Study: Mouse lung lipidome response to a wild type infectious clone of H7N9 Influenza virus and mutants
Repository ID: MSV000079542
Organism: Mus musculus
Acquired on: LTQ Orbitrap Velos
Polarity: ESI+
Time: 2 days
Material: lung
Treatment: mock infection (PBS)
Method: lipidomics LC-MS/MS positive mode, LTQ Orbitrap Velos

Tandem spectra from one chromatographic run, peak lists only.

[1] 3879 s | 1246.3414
m/z  norm. int. (%)
297.126  43
449.385  37
520.370  34
595.401  89
799.358  42
884.484  81
901.756  68
907.200  36
913.664  100
930.612  31
965.284  21
978.966  46
1038.139  70
1084.244  28
1104.099  75
1113.985  32
1151.144  41
1158.832  18
1181.480  56
1186.238  84
1187.136  73
1188.201  42
1188.988  56
1202.974  21
1211.642  30
1228.082  69
1228.942  71

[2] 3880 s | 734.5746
m/z  norm. int. (%)
184.037  69
435.367  60
437.393  56
601.583  100
602.549  2
629.690  6
699.638  9
717.664  61

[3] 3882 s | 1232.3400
m/z  norm. int. (%)
250.944  10
266.993  14
341.044  22
355.106  100
371.110  80
372.040  5
429.208  42
445.163  54
446.767  5
503.111  18
519.051  24
550.219  5
667.337  9
685.262  17
696.300  15
730.721  4
831.750  5
835.766  10
859.956  4
881.715  8
918.060  20
949.618  18
980.917  26
1024.272  11
1058.223  19
1063.783  19
1074.520  9
1084.130  19
1116.041  13
1158.488  11
1171.870  23
1173.288  9
1174.129  11
1186.791  11
1214.172  33
1215.130  9

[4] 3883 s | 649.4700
m/z  norm. int. (%)
147.117  1
148.120  1
189.164  1
190.167  1
291.115  1
292.118  1
347.177  3
348.181  5
349.184  2
385.230  1
386.233  2
387.236  1
404.243  1
441.292  4
442.296  12
443.299  7
592.400  2
593.402  4
649.466  100

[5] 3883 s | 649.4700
m/z  norm. int. (%)
347.208  2
348.202  2
385.272  3
386.272  5
387.256  2
441.365  21
442.353  54
443.322  20
443.926  1
591.552  2
592.489  16
593.479  12
649.478  100

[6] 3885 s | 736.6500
m/z  norm. int. (%)
183.995  73
184.967  23
185.958  10
407.395  5
408.355  6
409.329  4
410.423  3
411.319  4
435.391  19
436.364  36
437.366  45
438.379  29
439.395  29
462.467  2
551.488  3
575.554  2
601.612  8
602.597  33
603.580  92
612.740  4
630.907  7
631.633  21
673.738  6
676.733  2
691.623  12
701.033  4
701.649  32
718.585  18
719.659  100
720.697  3

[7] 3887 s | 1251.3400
m/z  norm. int. (%)
328.997  18
342.027  17
413.253  17
446.091  19
506.001  13
713.569  18
732.632  14
746.211  16
780.624  14
788.362  27
834.801  14
850.894  17
874.854  13
875.807  27
901.508  20
909.878  13
981.958  14
985.024  16
987.095  20
992.469  21
999.217  18
1008.884  21
1025.094  15
1035.838  32
1044.878  19
1054.698  43
1074.123  34
1096.833  18
1097.974  15
1117.721  17
1189.190  27
1191.089  41
1192.872  100
1210.341  17
1233.241  43
1234.087  15

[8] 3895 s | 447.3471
m/z  norm. int. (%)
141.054  67
149.020  5
289.055  100
307.146  28
431.074  6

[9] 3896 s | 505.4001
m/z  norm. int. (%)
123.068  5
165.023  5
221.104  6
222.188  8
223.137  10
251.163  5
253.183  4
281.017  52
282.117  30
283.044  75
284.111  10
299.035  5
341.056  10
343.073  10
350.977  4
365.148  4
389.311  5
401.034  8
415.207  7
416.297  7
417.039  49
418.124  13
421.235  7
431.295  9
445.344  16
446.529  9
447.224  12
459.705  17
460.401  41
464.138  5
475.457  6
487.453  100
488.383  31
489.161  16
496.364  10
497.016  6

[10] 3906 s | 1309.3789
m/z  norm. int. (%)
268.082  3
282.168  5
341.162  11
355.217  9
357.176  4
429.280  3
430.220  4
431.271  3
445.149  2
477.527  2
579.303  4
831.210  2
971.866  6
1050.594  6
1053.576  6
1111.089  3
1237.236  5
1245.446  5
1259.092  6
1261.308  100
1274.711  12
1275.404  7

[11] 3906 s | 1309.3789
m/z  norm. int. (%)
281.028  15
282.020  10
341.231  13
355.132  26
371.872  3
399.881  3
429.133  8
429.975  8
445.110  3
503.221  14
504.276  13
764.875  9
795.642  6
800.295  15
816.506  10
888.783  3
1023.904  5
1164.082  6
1256.556  4
1259.885  70
1260.517  100
1273.096  3
1274.445  76

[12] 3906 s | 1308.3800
m/z  norm. int. (%)
281.118  4
341.064  7
355.121  31
371.204  8
415.082  5
429.137  36
429.920  4
431.185  3
445.189  6
503.167  20
503.914  3
577.006  6
651.182  4
681.393  2
799.455  3
1021.205  3
1022.066  5
1162.659  3
1199.306  2
1242.448  4
1243.392  3
1246.082  2
1247.879  8
1257.965  11
1258.577  14
1259.228  100
1260.410  2
1273.370  23
1276.202  2
1278.494  3

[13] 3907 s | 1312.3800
m/z  norm. int. (%)
355.017  3
356.128  4
357.086  32
358.300  3
359.190  4
429.125  11
430.316  3
431.104  3
432.309  3
433.864  3
446.126  8
447.316  7
503.225  3
505.289  4
506.225  7
578.177  4
579.269  5
889.980  3
979.658  9
984.001  8
1021.434  7
1023.001  6
1024.852  4
1055.328  6
1206.520  4
1252.491  4
1256.020  7
1262.408  83
1263.305  100
1263.927  10
1277.293  22

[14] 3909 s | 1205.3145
m/z  norm. int. (%)
266.977  19
268.082  5
281.049  20
282.209  8
283.031  6
324.923  13
326.065  5
327.081  7
341.049  39
342.111  18
342.957  9
355.118  100
356.086  50
357.067  13
360.944  5
371.114  33
372.046  25
373.146  24
429.151  21
430.008  19
431.166  20
445.126  27
446.147  16
461.951  6
503.115  10
504.134  7
519.175  11
520.278  11
551.449  7
721.441  9
820.580  5
828.511  5
1015.655  8
1058.157  5
1102.236  5
1145.136  7

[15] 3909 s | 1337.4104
m/z  norm. int. (%)
281.055  68
281.942  8
283.099  13
287.948  16
296.009  16
297.008  6
325.022  5
330.019  9
339.115  10
341.046  42
341.742  10
355.077  94
356.123  29
356.984  36
357.977  21
371.038  11
373.048  3
429.190  48
430.201  69
431.270  25
445.121  32
447.094  7
503.072  49
505.250  48
549.143  18
608.303  11
757.725  28
905.206  27
1039.421  18
1245.440  41
1260.268  9
1261.238  100
1262.406  14
1273.924  9
1275.220  50
1321.331  9

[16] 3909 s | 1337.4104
m/z  norm. int. (%)
267.024  4
281.167  13
282.106  9
325.293  16
326.950  2
340.878  2
342.195  11
355.142  41
356.081  13
357.222  3
359.148  4
371.245  14
372.154  3
415.114  5
416.101  12
428.319  15
429.130  100
430.141  32
503.159  20
504.233  22
608.133  6
890.375  13
903.518  10
920.287  4
921.920  7
1013.982  7
1178.001  4
1260.013  63
1260.628  8
1274.551  58
1302.327  6
1319.617  8
1326.999  9

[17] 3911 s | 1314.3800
m/z  norm. int. (%)
286.073  1
298.019  1
326.967  3
355.154  2
356.177  2
431.158  1
432.042  1
507.253  1
817.442  1
981.964  1
1033.204  1
1035.131  1
1091.530  1
1263.608  1
1265.157  8
1279.254  2
1314.395  100

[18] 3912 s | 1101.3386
m/z  norm. int. (%)
147.071  2
149.045  6
163.061  6
207.070  3
223.064  10
224.063  3
225.042  3
237.079  100
238.080  23
239.076  18
311.101  4
572.049  2
836.303  2

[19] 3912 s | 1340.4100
m/z  norm. int. (%)
297.139  16
297.916  9
327.943  25
340.950  15
343.038  29
355.117  100
356.247  61
357.244  34
358.148  38
369.358  31
372.100  6
429.130  48
430.209  37
431.228  46
432.135  9
448.188  12
490.254  23
503.169  14
504.117  12
505.225  28
506.322  27
891.913  10
1005.656  16
1153.921  7
1223.886  32
1240.143  20
1253.815  19
1256.205  18
1261.948  26
1262.641  5
1263.482  74
1276.201  17
1277.209  51
1281.816  14

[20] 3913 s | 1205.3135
m/z  norm. int. (%)
250.915  10
251.749  7
267.015  21
281.026  52
281.949  5
297.178  9
325.052  36
326.053  20
327.050  15
328.014  4
341.043  69
341.996  25
355.172  88
356.099  54
357.208  12
371.056  100
372.190  71
415.160  8
416.098  4
429.216  84
430.115  23
445.202  45
446.157  31
503.206  20
504.289  9
505.359  7
519.563  8
520.293  11
583.323  11
593.328  12
609.749  13
839.915  5
1145.744  6
1186.760  10
1187.449  13
1205.325  30

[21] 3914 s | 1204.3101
m/z  norm. int. (%)
249.011  6
250.987  11
266.964  14
281.025  22
285.119  4
326.968  7
329.092  6
341.032  77
355.102  100
371.132  78
397.391  4
415.219  4
429.113  49
444.537  10
445.229  69
446.308  2
503.227  6
519.064  16
645.372  4
741.241  3
823.930  5
837.805  3
895.216  4
946.576  5
1186.156  8

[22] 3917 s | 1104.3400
m/z  norm. int. (%)
149.045  6
193.197  3
223.064  12
224.064  4
225.047  6
237.079  100
237.794  3
238.080  38
239.076  39
239.831  3
240.078  7
262.711  3
307.271  3
317.737  3
358.757  4
362.242  3
442.512  3
467.786  3
660.525  3
864.979  3

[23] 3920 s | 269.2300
m/z  norm. int. (%)
81.093  8
93.055  31
105.124  3
107.054  13
109.045  13
119.055  16
121.036  12
123.059  7
127.129  2
133.018  10
135.063  12
137.134  4
144.993  14
147.083  11
149.059  13
157.099  12
159.056  28
161.091  17
163.069  19
171.069  11
173.090  27
175.085  40
177.183  26
185.071  14
187.111  28
188.171  3
189.129  40
199.109  31
201.110  11
213.127  100
214.085  8
215.237  3
227.116  34
233.147  9
241.209  11
251.140  28

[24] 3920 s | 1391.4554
m/z  norm. int. (%)
772.138  34
1119.987  66
1318.066  63
1356.508  71
1376.455  100

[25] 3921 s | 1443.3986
m/z  norm. int. (%)
365.291  6
366.975  10
535.286  16
551.051  19
689.567  10
771.662  23
788.601  22
840.384  14
847.490  5
853.523  72
869.616  24
870.602  5
871.567  5
872.521  37
880.683  21
896.615  28
897.552  21
958.065  31
961.904  23
976.748  58
1044.238  28
1072.037  10
1080.445  8
1142.199  10
1191.920  15
1197.669  23
1302.485  30
1362.613  15
1384.184  52
1384.849  10
1386.175  29
1391.833  21
1401.339  27
1426.465  100

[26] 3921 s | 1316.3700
m/z  norm. int. (%)
1315.409  45
1316.450  100

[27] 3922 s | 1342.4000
m/z  norm. int. (%)
328.952  60
341.040  36
342.053  48
343.027  19
355.043  59
357.081  32
358.090  24
373.034  42
387.470  23
429.130  100
431.122  85
432.159  95
433.009  37
445.443  54
449.141  21
457.377  31
513.248  31
549.474  19
667.407  32
698.810  46
742.725  21
810.686  28
851.716  18
912.941  54
919.558  25
926.891  19
968.295  27
1040.216  28
1085.791  36
1126.784  39
1146.199  21
1201.917  20
1253.544  24
1279.240  53
1312.375  38
1323.963  71

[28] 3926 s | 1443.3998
m/z  norm. int. (%)
450.234  46
486.444  48
505.322  13
569.595  51
727.606  68
825.761  49
844.621  51
851.520  62
870.495  91
895.464  31
897.553  62
907.167  18
954.885  65
968.753  62
979.820  17
1044.153  53
1048.646  57
1073.240  32
1091.302  51
1096.230  28
1158.963  60
1183.224  100
1223.966  64
1241.070  22
1260.402  18
1355.287  39
1383.403  52
1425.673  83

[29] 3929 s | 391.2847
m/z  norm. int. (%)
113.084  33
148.947  100
166.972  20
233.116  2
260.984  25
279.096  98
373.404  8

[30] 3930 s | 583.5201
m/z  norm. int. (%)
195.148  6
197.185  7
227.186  8
237.206  5
255.239  6
267.315  49
281.261  7
285.173  100
295.222  6
299.259  5
323.264  7
327.285  73
339.063  7
351.413  5
451.355  6
453.530  9
463.795  5
498.375  8
501.325  6
502.651  7
520.557  29
521.616  9
523.387  37
525.393  13
527.380  5
533.650  6
537.677  6
538.521  21
539.434  7
541.573  6
548.216  20
549.657  5
565.503  90
566.603  58
567.598  7
574.313  6

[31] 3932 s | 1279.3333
m/z  norm. int. (%)
265.026  19
268.962  25
280.929  43
281.763  26
324.949  41
326.015  35
340.986  63
342.068  16
355.122  100
355.984  34
357.084  42
359.007  16
371.191  86
372.735  41
415.233  30
429.174  92
430.093  34
431.157  41
445.160  71
446.238  55
447.174  60
519.222  21
520.276  39
563.291  31
681.545  18
790.853  17
860.198  17
926.021  18
972.986  20
991.724  24
1064.134  18
1195.714  31
1220.194  51
1222.917  28
1233.470  17
1262.327  70

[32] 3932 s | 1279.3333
m/z  norm. int. (%)
281.136  25
294.917  6
324.953  27
326.976  18
341.047  58
342.004  28
355.069  78
356.121  48
371.184  100
372.097  28
415.070  9
429.047  60
430.225  30
445.220  70
446.125  44
446.843  6
488.489  10
503.089  6
504.208  8
519.381  8
578.136  5
580.214  8
651.173  8
653.281  6
714.538  5
837.852  6
840.617  5
885.028  10
899.107  5
998.285  5
1020.763  9
1035.956  14
1191.140  9
1220.112  12
1234.075  6
1261.292  6

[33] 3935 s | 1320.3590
m/z  norm. int. (%)
565.891  9
683.382  99
690.640  41
756.930  37
833.988  20
836.732  76
853.745  52
924.076  34
938.114  25
949.617  58
1021.054  27
1040.660  20
1059.602  20
1068.916  28
1084.211  13
1175.496  30
1183.645  64
1201.391  45
1261.435  22
1265.995  21
1278.545  100
1303.637  44

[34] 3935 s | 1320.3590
m/z  norm. int. (%)
460.946  18
489.802  3
589.620  12
593.482  5
622.564  6
782.577  19
814.731  17
871.847  11
882.896  11
901.063  10
915.912  6
929.639  7
1017.962  9
1038.031  9
1056.987  28
1083.856  8
1097.995  21
1133.178  11
1172.249  5
1184.906  11
1204.065  17
1213.958  26
1220.105  12
1230.281  13
1246.835  8
1256.995  9
1276.103  9
1302.198  100

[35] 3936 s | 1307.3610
m/z  norm. int. (%)
266.932  13
281.039  68
325.252  41
327.143  40
340.956  13
355.114  74
356.133  27
371.092  29
372.166  64
429.070  44
430.144  23
445.185  27
446.119  83
504.031  40
519.219  18
520.348  13
574.539  20
683.717  17
697.088  16
828.587  45
833.845  16
877.895  19
911.455  15
934.885  20
952.973  13
984.782  20
994.874  40
1030.287  35
1093.336  23
1245.296  22
1246.354  30
1248.157  74
1254.003  16
1273.546  34
1289.238  100
1290.052  20

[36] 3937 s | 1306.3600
m/z  norm. int. (%)
315.034  27
325.329  35
355.248  93
371.200  92
415.121  18
429.238  100
445.192  95
447.247  22
503.175  35
531.775  22
606.933  31
721.606  16
723.767  18
756.693  20
774.623  20
800.890  17
885.755  15
911.927  15
968.588  26
993.825  21
1024.182  17
1052.151  23
1076.139  26
1090.372  17
1144.193  21
1162.623  19
1165.483  25
1195.134  16
1216.547  18
1228.130  21
1243.721  29
1248.221  20
1254.866  34
1266.132  31
1288.466  61
1289.132  20

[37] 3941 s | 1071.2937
m/z  norm. int. (%)
223.064  8
225.043  2
237.079  100
238.080  18
239.076  14
299.063  3
311.098  4
313.096  2
355.070  2

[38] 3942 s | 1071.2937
m/z  norm. int. (%)
237.030  100
238.049  34
239.025  14
267.054  6
281.153  6
311.190  15
312.141  3
313.068  5
355.144  18
356.108  10
357.143  6
371.095  9
372.251  3
373.130  6
385.216  4
387.184  4
429.193  13
430.147  8
431.227  6
445.193  9
459.117  6
460.141  3
503.090  4
505.187  4
519.126  3
533.154  4
534.224  4
535.333  4
608.347  4
609.355  5
683.296  5
756.297  4
757.343  8
994.284  3
1039.468  4
1054.024  7

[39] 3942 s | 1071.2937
m/z  norm. int. (%)
237.039  100
238.054  31
267.067  5
281.130  10
282.311  3
311.115  18
312.136  10
326.091  2
341.095  10
355.120  22
356.170  11
371.139  10
372.088  5
385.160  6
386.180  5
429.160  11
430.171  6
445.247  9
446.123  5
459.208  3
460.182  5
503.174  3
504.186  4
533.250  4
534.281  6
607.329  4
608.214  11
681.427  3
682.380  6
755.328  3
756.381  7
1038.524  3
1039.579  6
1052.920  2
1054.034  4

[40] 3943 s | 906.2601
m/z  norm. int. (%)
147.066  6
149.045  87
167.056  19
207.032  6
209.012  5
221.085  82
223.064  2
225.043  67
227.023  3
239.095  40
266.999  12
268.978  4
281.052  51
283.031  4
285.010  76
299.062  70
324.987  11
326.966  7
341.019  66
342.998  5
344.977  22
355.071  63
359.029  100
400.986  25
415.037  10
418.996  14
429.089  6
475.004  3
534.970  3
